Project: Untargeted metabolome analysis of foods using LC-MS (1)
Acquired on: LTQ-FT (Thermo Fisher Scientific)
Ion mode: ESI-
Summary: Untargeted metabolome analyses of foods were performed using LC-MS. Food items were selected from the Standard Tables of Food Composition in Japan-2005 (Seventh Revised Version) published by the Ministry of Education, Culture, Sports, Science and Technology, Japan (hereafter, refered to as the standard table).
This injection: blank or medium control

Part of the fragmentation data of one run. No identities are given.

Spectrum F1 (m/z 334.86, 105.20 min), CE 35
308.79|71 290.82|999 260.90|51 190.82|337 188.82|387 146.86|58
144.95|40

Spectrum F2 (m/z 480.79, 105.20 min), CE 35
436.78|999 435.06|45 406.88|28 392.79|79 374.88|109 336.84|374
334.91|644 290.85|31 190.76|39

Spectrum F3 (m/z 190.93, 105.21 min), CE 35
146.80|999

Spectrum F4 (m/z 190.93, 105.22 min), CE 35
146.89|999

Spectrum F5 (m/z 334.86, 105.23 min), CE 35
308.79|103 303.83|24 290.79|999 260.96|84 190.88|431 190.25|22
188.90|426 188.01|42 146.88|58 144.89|67

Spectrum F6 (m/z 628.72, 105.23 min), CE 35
539.76|51 483.62|357 482.65|999 337.88|67 336.84|234

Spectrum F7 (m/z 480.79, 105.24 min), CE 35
463.65|23 436.86|598 436.17|75 434.75|64 374.83|60 336.82|473
334.87|999 290.85|34 190.94|67 189.06|24

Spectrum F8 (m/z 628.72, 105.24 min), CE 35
612.62|65 586.74|23 540.80|24 484.64|999 483.67|830 482.63|380
338.88|176 337.94|125 336.82|174

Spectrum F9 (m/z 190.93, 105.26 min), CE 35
146.83|999

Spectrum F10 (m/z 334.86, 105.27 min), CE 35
308.90|66 290.77|999 260.93|46 190.88|442 188.85|480 146.85|59
144.89|59

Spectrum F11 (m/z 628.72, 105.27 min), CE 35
539.66|79 483.72|442 482.67|999 482.04|99 337.92|73 336.86|244

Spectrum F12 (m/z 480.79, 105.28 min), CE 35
462.70|24 450.36|26 436.68|658 434.74|76 406.73|22 392.81|56
374.73|72 336.84|534 334.86|999 190.82|45

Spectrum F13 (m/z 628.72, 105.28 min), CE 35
612.68|72 539.77|48 486.60|41 484.70|999 483.81|889 482.81|394
482.07|71 338.92|158 337.95|151 336.94|120

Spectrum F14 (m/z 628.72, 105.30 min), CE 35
612.73|78 586.49|42 540.75|38 486.76|39 484.73|999 483.71|502
482.67|311 338.87|167 337.91|101 336.80|116

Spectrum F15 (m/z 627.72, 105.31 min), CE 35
582.66|112 553.76|105 552.66|134 537.73|128 482.73|284 481.70|999
480.67|840 336.86|160 335.81|230 334.86|145

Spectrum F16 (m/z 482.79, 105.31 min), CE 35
465.82|58 439.78|83 438.98|23 437.80|27 409.67|26 337.90|999
336.80|499 293.80|30 191.96|24 190.97|47

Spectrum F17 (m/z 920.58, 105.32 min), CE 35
876.37|43 847.27|42 846.42|79 830.72|80 814.55|28 774.35|999
772.50|51 628.58|484 482.65|117 336.88|21

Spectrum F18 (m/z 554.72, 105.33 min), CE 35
536.79|26 510.87|47 510.15|52 508.86|32 498.74|93 497.90|70
480.77|999 479.87|103 408.90|234

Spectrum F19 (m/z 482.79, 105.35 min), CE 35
465.70|59 456.67|31 452.82|20 439.90|71 439.13|52 430.51|26
337.91|999 336.78|675 293.76|35 190.93|29

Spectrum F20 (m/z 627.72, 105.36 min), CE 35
582.75|92 553.65|95 552.66|137 537.70|134 536.75|79 482.68|248
481.65|999 480.68|850 336.84|126 335.87|201

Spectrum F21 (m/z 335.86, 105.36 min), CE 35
317.88|32 305.84|32 291.79|999 290.87|77 261.94|169 191.92|44
190.96|227 189.87|327 188.99|70 147.02|31

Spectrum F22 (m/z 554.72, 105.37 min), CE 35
510.72|83 509.80|46 498.54|89 497.51|24 480.77|999 479.80|96
478.54|29 464.83|40 463.82|43 408.92|339

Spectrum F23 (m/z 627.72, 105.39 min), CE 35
609.58|75 583.84|86 553.80|139 552.76|197 537.81|200 482.67|362
481.68|982 480.67|999 336.85|162 335.87|228

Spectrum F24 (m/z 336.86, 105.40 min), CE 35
319.79|196 293.90|896 293.09|306 292.28|49 263.91|71 262.82|23
191.96|851 190.86|999 148.01|70 146.92|117

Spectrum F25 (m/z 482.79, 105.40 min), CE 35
465.84|30 456.90|36 454.24|26 439.91|81 438.94|20 337.92|999
336.75|548 191.81|27 190.85|53

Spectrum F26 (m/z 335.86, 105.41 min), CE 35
317.70|48 303.87|43 291.94|999 291.13|135 261.89|100 191.90|37
190.90|225 189.91|277 188.85|98 145.96|54

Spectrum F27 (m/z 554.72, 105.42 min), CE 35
536.65|33 510.70|86 509.85|44 508.77|23 498.86|68 498.24|145
480.77|999 479.66|86 463.77|20 408.67|282

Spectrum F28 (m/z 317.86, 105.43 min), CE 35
299.84|22 273.85|292 271.89|46 243.83|52 171.91|999 127.91|107

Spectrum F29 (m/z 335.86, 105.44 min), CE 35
317.86|66 303.83|23 291.80|999 261.97|106 191.92|26 190.92|187
189.85|334 188.84|37 146.97|45 145.97|47

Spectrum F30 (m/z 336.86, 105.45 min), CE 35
319.78|203 293.90|831 292.84|308 291.88|31 263.95|70 262.90|40
191.87|775 190.89|999 148.02|102 146.89|130

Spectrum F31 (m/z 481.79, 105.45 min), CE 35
463.69|40 459.65|38 454.65|38 437.84|203 437.16|46 435.87|134
338.03|47 336.95|75 335.84|999 334.89|105

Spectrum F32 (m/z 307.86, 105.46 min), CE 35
289.84|98 263.82|999 235.75|22

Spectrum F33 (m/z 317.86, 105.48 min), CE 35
299.81|20 287.80|34 273.90|322 273.23|25 271.87|31 243.81|33
171.85|999 127.87|111

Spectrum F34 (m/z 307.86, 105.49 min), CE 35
289.88|118 263.89|999 235.88|20

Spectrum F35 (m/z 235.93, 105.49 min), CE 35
191.65|83 145.91|999 101.89|31

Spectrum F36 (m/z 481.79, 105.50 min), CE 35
463.77|50 458.32|39 451.84|35 445.59|35 437.79|200 436.83|35
435.78|146 336.89|140 335.83|999 291.88|57

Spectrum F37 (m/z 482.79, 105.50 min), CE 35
475.35|99 466.84|105 441.75|99 440.62|129 439.07|112 410.74|64
338.95|999 337.90|154 336.88|507 295.08|49

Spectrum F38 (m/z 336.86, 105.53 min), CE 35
292.84|591 262.92|62 190.84|999 146.94|139

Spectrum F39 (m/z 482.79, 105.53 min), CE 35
336.86|999 292.98|35 190.91|42

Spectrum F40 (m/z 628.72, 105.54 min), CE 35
610.61|20 553.72|20 483.67|22 482.65|999 481.66|178 336.99|194
336.37|87

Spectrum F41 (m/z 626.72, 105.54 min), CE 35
582.72|176 581.43|129 552.81|718 552.16|135 536.78|267 535.67|128
482.63|469 480.66|999 336.87|193 334.89|245

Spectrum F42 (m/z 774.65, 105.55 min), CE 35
774.73|53 747.61|47 730.74|44 730.06|44 700.60|100 684.69|112
628.50|999 627.44|57 482.84|417 336.99|92

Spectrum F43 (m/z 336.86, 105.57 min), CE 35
292.95|539 292.31|45 262.79|77 190.90|999 146.92|145

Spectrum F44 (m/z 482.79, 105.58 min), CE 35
336.82|999 292.77|34 190.89|48

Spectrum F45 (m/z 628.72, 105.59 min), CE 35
584.59|31 554.72|21 538.71|23 537.52|21 482.71|999 481.98|211
480.82|38 336.93|288 336.17|55

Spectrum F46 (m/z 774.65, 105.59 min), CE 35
761.44|28 730.49|72 729.72|27 728.85|26 684.66|69 628.63|999
627.71|91 482.72|237 482.02|89 336.83|70

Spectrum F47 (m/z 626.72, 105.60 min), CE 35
582.61|310 580.74|76 570.50|168 552.72|676 536.68|336 482.75|378
480.65|999 480.01|287 336.96|126 335.01|151

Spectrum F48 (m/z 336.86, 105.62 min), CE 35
292.80|574 290.82|23 262.81|71 190.88|999 146.86|131

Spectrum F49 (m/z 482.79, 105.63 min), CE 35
464.64|25 408.85|20 336.83|999 190.92|62

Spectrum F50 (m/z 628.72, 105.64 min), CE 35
610.56|31 585.64|24 584.47|54 575.24|23 566.42|40 554.69|73
539.67|31 482.71|999 481.87|264 336.83|360

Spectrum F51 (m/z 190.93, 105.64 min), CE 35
146.81|999

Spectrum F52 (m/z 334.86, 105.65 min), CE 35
317.82|43 308.95|43 303.76|46 290.74|999 288.91|89 260.94|82
190.82|672 188.82|738 146.74|108 144.89|104

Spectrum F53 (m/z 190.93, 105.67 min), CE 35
146.82|999

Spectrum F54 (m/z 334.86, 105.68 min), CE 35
308.84|36 304.74|36 303.80|25 290.87|999 288.77|132 260.87|47
190.88|715 188.86|723 146.99|61 144.86|42

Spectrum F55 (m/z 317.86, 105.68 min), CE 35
299.86|43 287.88|55 273.78|356 271.85|44 243.97|35 171.93|999
127.91|132

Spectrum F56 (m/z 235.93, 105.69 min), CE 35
191.85|32 191.24|32 145.85|999

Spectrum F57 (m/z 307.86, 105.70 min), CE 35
289.85|156 263.96|999 263.30|181

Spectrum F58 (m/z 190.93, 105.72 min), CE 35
146.80|999

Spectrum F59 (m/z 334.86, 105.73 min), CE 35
316.85|67 304.85|39 290.87|999 290.16|111 288.87|88 260.89|112
190.84|613 188.93|639 146.82|78 144.94|127

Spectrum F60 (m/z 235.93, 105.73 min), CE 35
191.49|60 145.82|999

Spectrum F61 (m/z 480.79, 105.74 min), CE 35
480.67|91 462.64|125 458.17|91 450.59|44 436.65|999 434.74|232
406.78|126 336.98|235 336.31|169 334.87|704

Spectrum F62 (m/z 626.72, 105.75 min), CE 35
589.48|192 583.65|296 582.74|459 553.75|186 552.77|783 536.87|273
482.48|208 480.61|999 336.88|209 334.96|175

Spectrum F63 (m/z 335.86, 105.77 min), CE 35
317.81|55 305.78|31 303.86|35 291.93|999 291.29|126 261.81|139
247.86|33 191.91|69 190.99|186 189.93|419

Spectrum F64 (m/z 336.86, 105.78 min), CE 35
319.73|384 307.80|52 305.76|44 293.81|999 292.80|274 263.82|172
191.92|700 190.84|672 148.01|88 146.85|59

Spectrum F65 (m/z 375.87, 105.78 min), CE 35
357.82|73 345.79|35 332.93|73 331.90|999 329.94|31 313.85|37
229.98|31

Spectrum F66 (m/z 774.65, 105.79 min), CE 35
745.00|267 739.36|232 738.74|198 730.58|233 728.56|260 702.78|297
684.62|429 628.67|999 627.99|435 482.67|704

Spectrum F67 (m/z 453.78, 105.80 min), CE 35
435.63|182 432.06|117 427.72|94 418.05|109 409.80|371 408.79|156
379.90|114 363.89|325 307.81|999 263.82|92

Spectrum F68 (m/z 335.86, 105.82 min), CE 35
317.79|60 308.92|26 303.84|36 291.75|999 289.94|30 261.84|153
191.85|34 190.95|217 189.93|270 146.90|36

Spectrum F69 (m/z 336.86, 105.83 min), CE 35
319.79|735 306.69|77 293.88|728 293.15|328 291.90|116 263.81|92
262.91|122 191.96|663 190.88|999 146.75|91

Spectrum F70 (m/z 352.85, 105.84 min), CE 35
335.88|95 334.86|545 332.72|126 321.89|102 320.78|294 308.68|231
306.77|319 264.92|161 262.88|999 218.91|91

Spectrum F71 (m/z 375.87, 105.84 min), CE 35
367.02|32 360.99|30 357.73|41 332.82|29 331.85|999 329.83|41
288.94|28 287.84|68 229.06|138 217.35|32

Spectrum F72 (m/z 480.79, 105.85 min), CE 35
480.65|134 471.37|63 462.88|169 459.59|110 450.71|70 437.82|81
436.76|999 434.79|154 336.83|236 334.95|546

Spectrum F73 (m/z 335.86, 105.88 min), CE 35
319.83|23 317.76|90 291.81|999 289.71|27 261.95|81 191.95|38
190.89|170 189.84|405 146.93|31 146.12|73

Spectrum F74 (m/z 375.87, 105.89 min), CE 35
357.76|175 349.83|43 347.80|44 345.72|48 343.70|46 331.76|999
330.07|47 314.10|46 288.85|48 287.77|52

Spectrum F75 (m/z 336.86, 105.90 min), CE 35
319.64|757 293.86|914 292.96|180 292.05|142 263.76|165 191.96|999
190.94|747 190.05|72 147.90|78 146.90|100

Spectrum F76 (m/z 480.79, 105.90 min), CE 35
462.75|119 459.33|85 450.95|80 437.69|183 436.76|999 434.59|337
406.90|98 374.94|65 336.90|329 334.82|428

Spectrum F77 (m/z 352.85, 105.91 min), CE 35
338.83|41 335.80|284 334.92|280 332.62|48 320.77|343 308.87|150
306.97|126 264.90|75 262.89|999 190.91|50

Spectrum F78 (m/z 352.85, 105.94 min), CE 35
338.86|85 335.79|258 334.83|399 321.81|56 320.79|312 308.78|174
306.85|274 264.95|105 262.86|999 190.91|114

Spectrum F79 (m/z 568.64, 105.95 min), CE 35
552.76|361 548.40|500 535.69|291 526.65|428 525.85|603 523.71|431
508.88|551 480.85|999 480.25|831 424.76|795

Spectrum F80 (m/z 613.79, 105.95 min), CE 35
600.83|362 599.95|540 595.56|712 569.69|978 568.57|622 567.79|477
525.75|338 523.63|999 507.87|333 467.72|325

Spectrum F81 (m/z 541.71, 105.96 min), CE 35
523.72|366 520.65|204 511.22|160 497.73|721 497.09|226 496.18|141
453.68|144 451.74|999 451.02|219 435.74|302

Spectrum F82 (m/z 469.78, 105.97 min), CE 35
451.65|93 447.48|290 446.71|56 443.86|83 433.96|117 425.67|111
395.65|92 379.96|999 379.35|63 335.75|72

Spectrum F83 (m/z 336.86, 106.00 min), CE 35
292.89|743 290.84|37 262.88|93 190.95|999 146.87|166

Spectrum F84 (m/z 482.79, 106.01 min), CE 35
469.87|46 464.63|64 459.50|36 454.98|46 439.85|51 438.69|40
408.80|76 394.92|23 336.77|999 190.95|32

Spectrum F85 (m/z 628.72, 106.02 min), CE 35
610.55|98 584.54|178 582.91|159 558.62|87 540.56|79 539.66|113
538.75|171 482.75|999 481.60|129 336.72|249

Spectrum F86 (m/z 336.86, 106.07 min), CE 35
319.84|27 292.81|606 262.79|86 190.92|999 146.90|116

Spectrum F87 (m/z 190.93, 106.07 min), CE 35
146.91|999

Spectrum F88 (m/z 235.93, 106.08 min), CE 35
191.60|76 145.83|999 101.72|27

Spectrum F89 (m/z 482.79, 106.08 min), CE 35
464.74|153 439.83|29 438.89|51 421.02|32 416.36|22 408.74|38
336.87|999 292.97|22 190.89|22

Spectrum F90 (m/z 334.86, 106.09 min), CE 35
317.78|29 316.92|42 314.70|33 308.93|58 303.87|57 290.83|999
288.97|104 260.78|91 190.97|632 188.93|551

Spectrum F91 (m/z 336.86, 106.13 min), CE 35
319.72|32 305.80|28 292.85|599 290.78|22 262.88|88 190.89|999
146.81|146

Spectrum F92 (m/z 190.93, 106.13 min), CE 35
146.85|999

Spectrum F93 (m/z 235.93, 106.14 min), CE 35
191.70|70 145.81|999

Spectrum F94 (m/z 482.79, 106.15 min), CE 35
473.35|105 464.81|82 446.48|73 439.75|74 439.03|114 436.56|70
420.95|83 408.97|209 336.94|999 336.32|67

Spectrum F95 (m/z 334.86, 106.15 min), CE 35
316.97|164 303.89|54 290.83|999 288.97|90 261.00|69 191.01|380
190.40|125 188.85|667 146.94|107 144.91|68

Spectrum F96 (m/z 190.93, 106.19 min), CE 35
146.86|999

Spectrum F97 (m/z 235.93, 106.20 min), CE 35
191.67|65 145.84|999

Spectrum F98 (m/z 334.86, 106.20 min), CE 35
325.98|57 317.88|47 316.99|69 303.87|130 290.92|999 288.92|130
260.94|85 190.91|311 188.92|345 145.05|71

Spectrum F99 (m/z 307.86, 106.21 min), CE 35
308.01|35 289.79|229 280.12|32 263.74|999 253.90|23 235.85|36
217.96|120 161.77|58

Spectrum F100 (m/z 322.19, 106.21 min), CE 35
322.17|394 307.26|492 306.33|719 303.75|467 294.29|205 291.86|445
277.98|521 277.20|202 237.21|405 222.07|999

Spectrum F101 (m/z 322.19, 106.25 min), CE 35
322.12|347 308.32|281 307.19|682 306.31|752 303.84|296 294.24|249
291.90|228 279.34|370 278.13|999 222.11|382

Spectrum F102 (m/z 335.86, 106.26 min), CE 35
318.79|36 317.82|178 303.71|119 291.88|999 224.91|25 190.82|155
189.95|134 189.06|31 146.87|24 146.04|36

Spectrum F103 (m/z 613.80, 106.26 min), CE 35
591.77|999 585.36|447 577.55|798 570.72|413 569.85|996 568.27|875
523.82|612 523.14|505 495.09|451 467.88|351

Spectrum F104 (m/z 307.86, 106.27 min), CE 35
289.83|82 263.78|999 235.77|21

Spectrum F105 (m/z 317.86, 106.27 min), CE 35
313.77|42 300.09|134 287.82|53 276.89|23 273.83|454 271.79|44
258.20|46 244.01|74 171.95|999 127.74|112

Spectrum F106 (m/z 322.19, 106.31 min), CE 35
322.30|280 308.36|294 307.42|948 306.29|912 304.01|306 294.23|814
279.17|244 278.32|629 266.14|165 222.12|999

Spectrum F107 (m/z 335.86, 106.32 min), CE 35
317.82|128 303.76|118 291.85|999 289.92|52 261.95|87 190.91|126
189.88|242 188.90|25 146.01|49 144.91|24

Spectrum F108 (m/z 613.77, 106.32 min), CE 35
613.80|303 600.23|500 588.32|208 577.82|290 569.94|999 569.25|750
567.74|204 555.08|181 523.62|403 305.88|313

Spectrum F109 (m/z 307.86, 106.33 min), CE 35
289.86|329 280.09|35 263.86|999 217.59|51

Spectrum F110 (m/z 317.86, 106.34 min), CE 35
299.66|37 290.48|42 289.87|40 287.76|109 273.88|610 271.81|91
213.91|51 171.91|999 171.28|61 127.90|190

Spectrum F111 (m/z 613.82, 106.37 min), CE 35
600.76|486 598.65|331 596.39|271 595.68|558 591.87|999 590.89|356
577.24|287 575.31|558 569.61|366 525.78|305

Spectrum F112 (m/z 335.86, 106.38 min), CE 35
321.76|65 317.79|62 305.03|51 303.81|239 291.84|999 261.94|122
190.92|271 189.99|432 145.71|56 112.06|56

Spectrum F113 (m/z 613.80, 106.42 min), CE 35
613.57|418 595.09|422 592.31|999 591.39|502 586.74|400 583.55|465
582.56|421 581.73|692 507.00|729 482.69|483

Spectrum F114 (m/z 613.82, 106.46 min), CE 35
604.69|779 601.75|287 595.69|756 586.14|144 580.79|255 570.75|139
569.76|999 568.91|175 568.10|171 523.84|418

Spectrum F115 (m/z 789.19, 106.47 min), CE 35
771.93|320 770.39|496 745.59|999 729.55|329 715.94|307 714.69|433
698.56|842 682.44|413 644.67|257 642.88|672

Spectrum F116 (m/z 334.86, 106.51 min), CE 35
319.78|65 292.85|651 262.80|84 190.90|999 146.90|199

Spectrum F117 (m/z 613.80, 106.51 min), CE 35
605.11|558 595.65|341 593.69|925 579.25|318 578.00|370 569.89|999
551.53|598 541.74|842 467.96|384 308.02|672

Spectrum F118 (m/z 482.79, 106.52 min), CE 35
461.69|69 452.00|72 447.24|80 438.75|80 437.77|98 424.93|80
409.72|194 392.97|122 336.83|999 293.02|92
